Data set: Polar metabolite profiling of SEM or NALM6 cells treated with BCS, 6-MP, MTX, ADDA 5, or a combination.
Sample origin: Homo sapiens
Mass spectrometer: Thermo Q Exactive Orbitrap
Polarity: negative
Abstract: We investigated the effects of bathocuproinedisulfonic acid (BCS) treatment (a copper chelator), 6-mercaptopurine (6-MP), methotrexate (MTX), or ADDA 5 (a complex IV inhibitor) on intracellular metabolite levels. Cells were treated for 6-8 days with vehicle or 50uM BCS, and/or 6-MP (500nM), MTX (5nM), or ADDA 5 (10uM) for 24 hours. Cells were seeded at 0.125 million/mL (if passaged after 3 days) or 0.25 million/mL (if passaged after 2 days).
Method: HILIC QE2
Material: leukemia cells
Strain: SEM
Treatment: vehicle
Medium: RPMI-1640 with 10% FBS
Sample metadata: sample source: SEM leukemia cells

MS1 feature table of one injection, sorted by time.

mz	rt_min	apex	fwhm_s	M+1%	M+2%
174.100	5.01	2.1e6	6	-	-
138.944	5.03	1.7e6	12	-	-
156.997	5.03	1.4e6	7	-	-
307.133	5.06	1.5e6	4	-	-
289.983	5.08	1.8e6	10	-	-
259.966	5.08	1.7e6	12	-	-
233.977	5.11	2.1e6	6	-	-
156.002	5.11	2.1e6	9	-	-
197.007	5.11	2.0e6	10	-	-
244.007	5.11	2.0e6	13	-	-
234.977	5.11	1.7e6	4	-	-
258.016	5.13	2.1e6	3	-	-
259.966	5.15	1.3e6	9	-	-
260.094	5.15	1.4e6	6	-	-
396.934	5.15	1.3e6	6	-	-
307.131	5.18	2.2e6	9	-	-
288.974	5.18	2.0e6	4	-	-
394.916	5.20	1.7e6	9	-	-
260.000	5.20	1.2e6	7	-	-
178.988	5.20	2.0e6	7	-	-
258.873	5.20	1.5e6	32	-	-
78.906	5.20	1.5e6	9	-	-
395.053	5.20	1.3e6	9	-	-
152.986	5.23	2.0e6	9	-	-
310.986	5.23	1.6e6	4	-	-
263.972	5.23	1.4e6	7	-	-
395.757	5.23	1.4e6	23	-	-
309.993	5.25	1.9e6	12	-	-
146.008	5.25	1.8e6	9	-	-
394.908	5.29	1.7e6	6	-	-
138.944	5.30	2.1e6	25	-	-
246.970	5.32	2.0e6	6	-	-
261.990	5.32	1.8e6	4	-	-
257.947	5.34	1.8e6	3	-	-
321.985	5.35	2.2e6	10	-	-
260.093	5.35	1.8e6	17	-	-
259.872	5.35	1.7e6	33	-	-
259.964	5.35	1.7e6	10	-	-
259.966	5.37	1.3e6	12	-	-
288.975	5.40	1.3e6	7	-	-
396.174	5.40	1.2e6	13	-	-
286.972	5.42	1.5e6	4	-	-
230.995	5.47	1.9e6	4	-	-
173.027	5.47	1.6e6	7	-	-
244.007	5.47	1.4e6	10	-	-
258.028	5.49	1.3e6	3	-	-
259.966	5.51	1.3e6	4	-	-
395.941	5.53	2.1e6	6	-	-
257.948	5.54	1.3e6	12	-	-
260.089	5.54	1.0e6	6	-	-
289.983	5.56	1.6e6	6	-	-
263.992	5.56	1.5e6	10	-	-
259.959	5.56	1.3e6	6	-	-
309.993	5.59	2.3e6	10	-	-
139.031	5.59	2.2e6	51	-	-
154.048	5.59	2.1e6	23	-	-
258.016	5.61	1.8e6	16	-	-
259.095	5.61	1.7e6	12	-	-
258.024	5.66	1.8e6	9	-	-
395.023	5.66	1.8e6	14	-	-
261.990	5.66	1.7e6	10	-	-
76.748	5.66	2.2e6	67	-	-
259.964	5.66	2.0e6	10	-	-
78.906	5.66	1.6e6	17	-	-
395.941	5.68	2.3e6	9	-	-
259.966	5.68	1.5e6	16	-	-
394.909	5.68	2.0e6	5	-	-
396.175	5.73	1.6e6	7	-	-
257.933	5.76	1.3e6	4	-	-
258.012	5.78	2.1e6	10	-	-
306.848	5.78	1.3e6	7	-	-
261.221	5.80	9.5e5	42	-	-
396.934	5.81	2.0e6	4	-	-
229.999	5.81	1.7e6	6	-	-
305.979	5.81	1.5e6	9	-	-
260.089	5.82	7.0e5	12	-	-
140.992	5.83	2.2e6	10	-	-
138.944	5.85	1.8e6	22	-	-
258.020	5.85	1.5e6	7	-	-
263.972	5.85	1.4e6	3	-	-
242.005	5.85	1.2e6	4	-	-
381.982	5.88	2.0e6	7	-	-
260.001	5.88	1.1e6	7	-	-
257.932	5.88	1.1e6	5	-	-
154.998	5.90	2.1e6	9	-	-
200.984	5.90	1.9e6	6	-	-
151.995	5.90	1.8e6	6	-	-
395.015	5.90	1.6e6	6	-	-
339.084	5.90	1.3e6	10	-	-
333.043	5.93	2.2e6	8	-	-
139.006	5.93	1.8e6	6	-	-
436.046	5.93	1.6e6	55	-	-
141.986	5.93	1.5e6	4	-	-
291.975	5.93	1.3e6	3	-	-
184.962	5.93	1.1e6	9	-	-
246.018	5.93	8.7e5	7	-	-
382.966	5.94	8.0e5	5	-	-
594.979	5.95	2.1e6	18	28	-
126.987	5.95	1.8e6	16	-	-
394.923	5.95	1.6e6	7	-	-
183.000	5.95	1.5e6	28	-	-
165.998	5.95	1.5e6	23	-	-
152.986	5.95	9.0e5	9	-	-
593.982	5.95	8.0e5	13	-	-
350.992	5.95	7.4e5	6	-	-
135.058	5.95	5.4e5	20	-	-
395.174	5.97	2.1e6	6	-	-
443.095	5.97	4.6e5	7	-	-
261.989	5.97	4.0e5	4	-	-
257.875	5.99	1.7e6	6	-	-
123.016	6.00	1.8e6	28	-	-
89.024	6.00	1.7e6	54	-	-
139.999	6.00	1.2e6	32	-	-
306.846	6.00	5.9e5	9	-	-
225.035	6.00	4.3e5	4	-	-
80.965	6.02	1.2e6	13	-	-
368.010	6.02	7.3e5	34	-	-
164.019	6.02	6.5e5	7	-	-
286.920	6.02	4.9e5	7	-	-
124.988	6.02	3.6e5	7	-	-
261.221	6.04	2.2e5	7	-	-
395.054	6.05	6.4e5	6	-	-
212.057	6.05	6.3e5	22	-	-
259.046	6.05	5.8e5	6	-	-
138.993	6.05	5.4e5	9	-	-
395.038	6.05	4.5e5	7	-	-
294.993	6.05	3.2e5	7	-	-
394.756	6.07	2.0e6	17	-	-
94.981	6.07	1.7e6	28	-	-
139.007	6.07	1.6e6	32	-	-
229.084	6.07	4.3e5	9	-	-
261.974	6.10	7.2e5	6	-	-
588.991	6.10	4.8e5	6	-	-
141.021	6.10	4.6e5	9	-	-
199.019	6.10	4.2e5	10	-	-
197.914	6.10	2.9e5	6	-	-
225.035	6.10	2.3e5	6	-	-
244.007	6.10	2.2e5	6	-	-
395.015	6.11	5.8e5	19	-	-
307.125	6.11	4.1e5	7	-	-
242.177	6.11	2.5e5	12	-	-
306.971	6.12	1.4e6	9	-	-
258.090	6.12	1.2e6	8	-	-
108.005	6.12	1.1e6	7	-	-
813.926	6.12	7.6e5	45	-	-
122.026	6.12	4.7e5	13	-	-
395.757	6.12	2.7e5	4	-	-
153.994	6.14	1.5e6	13	-	-
416.947	6.14	8.7e5	45	-	-
395.995	6.14	6.3e5	17	-	-
214.010	6.14	5.6e5	15	-	-
777.965	6.14	4.2e5	10	-	-
247.011	6.14	2.7e5	4	-	-
379.979	6.16	1.4e6	35	-	-
437.049	6.16	3.2e5	35	-	-
394.762	6.17	1.0e6	15	-	-
257.875	6.17	6.8e5	8	-	-
337.013	6.17	5.3e5	15	-	-
394.908	6.17	4.5e5	9	-	-
289.982	6.17	2.9e5	7	-	-
293.176	6.17	2.0e5	12	-	-
255.233	6.19	1.3e6	174	21	-
395.179	6.19	9.9e5	13	-	-
258.094	6.19	7.3e5	10	-	-
121.031	6.19	5.8e5	12	-	-
170.021	6.19	5.4e5	20	-	-
110.026	6.19	4.0e5	6	-	-
335.062	6.19	3.6e5	4	-	-
275.041	6.19	3.4e5	15	-	-
259.998	6.19	2.0e5	7	-	-
307.131	6.21	3.6e5	16	-	-
390.037	6.22	2.1e6	31	-	-
365.037	6.22	7.9e5	9	-	-
348.029	6.22	5.2e5	14	-	-
261.974	6.22	4.5e5	5	-	-
458.903	6.22	3.7e5	17	-	-
288.917	6.22	3.2e5	3	-	-
154.049	6.22	2.8e5	6	-	-
309.993	6.22	2.7e5	10	-	-
113.993	6.22	2.6e5	15	-	-
259.046	6.22	2.0e5	6	-	-
395.947	6.24	3.9e5	17	-	-
71.014	6.24	2.2e6	23	-	-
812.923	6.24	1.7e6	58	-	-
364.052	6.24	9.1e5	11	-	-
208.987	6.24	8.4e5	28	-	-
214.120	6.24	7.5e5	12	-	-
381.990	6.24	6.1e5	9	-	-
203.083	6.24	5.8e5	17	-	-
352.016	6.24	5.0e5	26	-	-
152.986	6.24	5.0e5	6	-	-
191.040	6.24	4.5e5	7	-	-
148.035	6.24	4.2e5	20	-	-
393.038	6.24	3.3e5	16	-	-
396.934	6.24	3.1e5	26	-	-
319.003	6.24	3.0e5	7	-	-
241.021	6.24	2.9e5	10	-	-
401.058	6.24	2.5e5	10	-	-
395.941	6.26	4.6e5	16	-	-
443.095	6.26	3.7e5	33	-	-
776.962	6.26	1.1e6	22	-	-
154.059	6.26	6.9e5	17	-	-
127.005	6.26	5.3e5	20	-	-
228.994	6.26	4.6e5	7	-	-
229.083	6.26	4.4e5	9	-	-
307.125	6.26	4.4e5	5	-	-
167.989	6.26	4.2e5	6	-	-
337.042	6.26	4.1e5	12	-	-
118.016	6.26	4.0e5	16	-	-
117.021	6.26	3.0e5	17	-	-
395.045	6.26	2.9e5	4	-	-
115.078	6.26	2.9e5	22	-	-
310.987	6.28	1.6e5	12	-	-
226.997	6.29	1.6e6	21	-	-
101.025	6.29	1.5e6	31	-	-
212.076	6.29	1.5e6	76	-	-
124.990	6.29	1.2e6	17	-	-
373.022	6.29	6.6e5	18	-	-
245.030	6.29	5.7e5	25	-	-
595.983	6.29	4.3e5	4	-	-
372.026	6.29	2.9e5	6	-	-
584.978	6.29	2.9e5	25	-	-
226.013	6.29	2.8e5	5	-	-
339.084	6.29	2.0e5	4	-	-
365.054	6.29	1.8e5	13	-	-
258.977	6.31	3.1e5	13	-	-
538.013	6.31	2.9e5	31	-	-
383.047	6.31	1.2e6	18	-	-
115.005	6.31	7.4e5	23	-	-
154.997	6.31	5.0e5	16	-	-
84.332	6.31	3.5e5	6	-	-
88.107	6.31	2.5e5	7	-	-
428.932	6.31	2.0e5	6	-	-
168.009	6.31	1.8e5	9	-	-
165.042	6.34	1.7e6	32	-	-
193.025	6.34	3.2e5	7	-	-
122.026	6.34	3.0e5	45	-	-
214.988	6.34	2.5e5	6	-	-
426.954	6.34	1.9e5	6	-	-
288.918	6.34	1.6e5	4	-	-
410.046	6.36	4.4e5	25	-	-
100.012	6.36	4.3e5	16	-	-
73.029	6.36	3.1e5	9	-	-
289.983	6.36	1.8e5	4	-	-
276.010	6.36	1.6e5	9	-	-
259.046	6.38	1.8e5	7	-	-
366.971	6.38	1.5e5	7	-	-
537.010	6.39	9.6e5	50	-	-
273.006	6.39	3.9e5	20	-	-
170.011	6.39	3.1e5	10	-	-
319.003	6.39	2.9e5	13	-	-
225.998	6.39	2.2e5	4	-	-
321.047	6.39	2.0e5	16	-	-
557.025	6.39	1.5e5	9	-	-
214.010	6.41	3.7e5	26	-	-
394.916	6.41	3.7e5	4	-	-
136.042	6.41	2.1e5	6	-	-
553.004	6.41	1.6e5	6	-	-
395.169	6.43	7.2e5	3	-	-
556.025	6.43	6.2e5	48	-	-
306.971	6.43	5.5e5	12	-	-
199.023	6.43	4.8e5	28	-	-
275.028	6.43	2.4e5	10	-	-
394.885	6.43	2.3e5	7	-	-
171.140	6.43	2.2e5	6	-	-
460.900	6.43	2.0e5	7	-	-
297.883	6.43	2.0e5	6	-	-
232.986	6.43	1.5e5	4	-	-
153.993	6.46	7.5e5	9	-	-
394.876	6.46	2.8e5	3	-	-
139.987	6.46	2.0e5	7	-	-
605.004	6.46	1.9e5	17	-	-
417.951	6.46	1.9e5	8	-	-
106.997	6.48	9.2e5	7	-	-
599.020	6.48	7.4e5	4	-	-
394.762	6.48	7.2e5	3	-	-
174.042	6.48	6.4e5	6	-	-
258.062	6.48	3.8e5	6	-	-
395.022	6.48	2.5e5	7	-	-
219.016	6.48	2.4e5	15	-	-
407.028	6.48	2.2e5	13	-	-
244.046	6.48	1.9e5	6	-	-
345.028	6.48	1.7e5	8	-	-
408.059	6.50	7.3e5	4	-	-
408.047	6.50	6.9e5	29	-	-
425.004	6.50	6.8e5	3	-	-
364.052	6.50	5.2e5	4	-	-
332.063	6.50	4.1e5	4	-	-
320.063	6.50	3.9e5	4	-	-
390.049	6.50	3.6e5	11	-	-
227.005	6.51	2.1e6	3	-	-
233.982	6.51	2.0e6	3	-	-
277.944	6.51	1.9e6	3	-	-
245.972	6.51	1.8e6	3	-	-
257.993	6.51	1.7e6	5	-	-
395.172	6.51	1.4e6	3	13	-
151.982	6.51	1.4e6	12	-	-
260.987	6.51	1.4e6	4	-	-
330.047	6.51	1.3e6	4	-	-
154.964	6.51	1.1e6	6	-	-
261.949	6.51	1.1e6	4	-	-
135.058	6.51	1.0e6	6	-	-
274.980	6.51	9.6e5	3	-	-
258.091	6.51	9.3e5	4	-	-
172.023	6.51	8.9e5	6	-	-
394.754	6.51	8.8e5	13	-	-
184.962	6.51	8.8e5	6	-	-
366.987	6.51	8.5e5	5	-	-
625.951	6.51	8.4e5	11	27	-
304.978	6.51	8.1e5	3	-	-
307.000	6.51	8.0e5	6	-	-
228.979	6.51	7.9e5	3	-	-
321.001	6.51	7.0e5	3	-	-
304.068	6.51	6.6e5	4	-	-
154.982	6.51	6.0e5	13	-	-
257.870	6.51	5.9e5	7	-	-
395.995	6.51	5.6e5	6	-	-
292.965	6.51	5.4e5	3	-	-
111.996	6.51	4.9e5	6	-	-
274.057	6.51	4.8e5	4	-	-
372.958	6.51	4.8e5	6	-	-
87.996	6.51	4.7e5	6	-	-
301.011	6.51	4.6e5	4	-	-
134.008	6.51	4.5e5	6	-	-
166.055	6.51	4.5e5	22	-	-
199.991	6.51	4.5e5	23	-	-
260.968	6.51	4.4e5	3	-	-
201.003	6.51	4.4e5	10	-	-
154.005	6.51	4.3e5	19	-	-
305.970	6.51	4.3e5	3	-	-
365.975	6.51	4.2e5	3	-	-
641.946	6.51	4.1e5	4	-	-
214.988	6.51	4.0e5	6	-	-
156.003	6.51	4.0e5	15	-	-
226.019	6.51	3.9e5	3	-	-
307.128	6.51	3.9e5	4	-	-
256.974	6.51	3.9e5	4	-	-
302.052	6.51	3.9e5	4	-	-
777.965	6.51	3.8e5	7	-	-
406.992	6.51	3.5e5	4	-	-
257.959	6.51	3.4e5	3	-	-
234.970	6.51	3.2e5	3	-	-
241.021	6.51	3.2e5	6	-	-
167.989	6.51	3.2e5	10	-	-
275.996	6.51	3.1e5	4	-	-
338.958	6.51	3.1e5	6	-	-
306.840	6.51	3.1e5	6	-	-
229.977	6.51	2.9e5	10	-	-
199.019	6.51	2.9e5	17	-	-
154.049	6.51	2.9e5	16	-	-
76.748	6.51	2.9e5	15	-	-
261.966	6.51	2.8e5	4	-	-
394.908	6.51	2.7e5	17	-	-
321.985	6.51	2.7e5	4	-	-
225.998	6.51	2.7e5	3	-	-
291.083	6.51	2.7e5	4	-	-
110.026	6.51	2.7e5	16	-	-
246.062	6.51	2.6e5	4	-	-
121.042	6.51	2.5e5	7	-	-
144.032	6.51	2.4e5	10	-	-
125.003	6.51	2.2e5	4	-	-
248.078	6.51	2.2e5	3	-	-
310.986	6.51	2.1e5	4	-	-
346.041	6.51	1.9e5	4	-	-
259.971	6.51	1.9e5	6	-	-
399.960	6.51	1.9e5	5	-	-
123.988	6.51	1.8e5	7	-	-
150.003	6.53	2.4e5	10	-	-
278.013	6.56	3.0e5	28	-	-
557.023	6.56	2.0e5	7	-	-
237.125	6.56	1.5e5	5	-	-
246.024	6.57	6.9e5	38	-	-
316.040	6.58	5.0e5	32	-	-
284.268	6.58	1.9e5	6	-	-
84.444	6.58	1.5e5	9	-	-
555.021	6.60	2.3e6	49	-	-
84.333	6.60	4.3e5	22	-	-
288.918	6.60	1.8e5	15	-	-
230.067	6.63	2.2e5	9	-	-
233.016	6.63	1.9e5	13	-	-
336.020	6.65	6.9e5	74	-	-
277.944	6.65	4.2e5	3	-	-
427.940	6.65	2.7e5	4	-	-
245.972	6.65	2.0e5	3	-	-
306.971	6.65	1.8e5	6	-	-
257.872	6.65	1.8e5	5	-	-
608.977	6.65	1.6e5	51	-	-
306.843	6.65	1.5e5	5	-	-
277.009	6.65	1.8e6	48	-	-
154.997	6.65	2.4e5	7	-	-
295.885	6.65	1.9e5	4	-	-
261.010	6.67	5.0e5	46	-	-
277.018	6.68	4.8e5	33	-	-
199.171	6.68	2.1e5	89	-	-
161.037	6.68	2.0e5	32	-	-
220.008	6.68	1.9e5	15	-	-
185.988	6.68	1.5e5	9	-	-
101.061	6.68	1.4e5	6	-	-
218.024	6.70	4.3e5	38	-	-
294.994	6.70	1.9e5	29	-	-
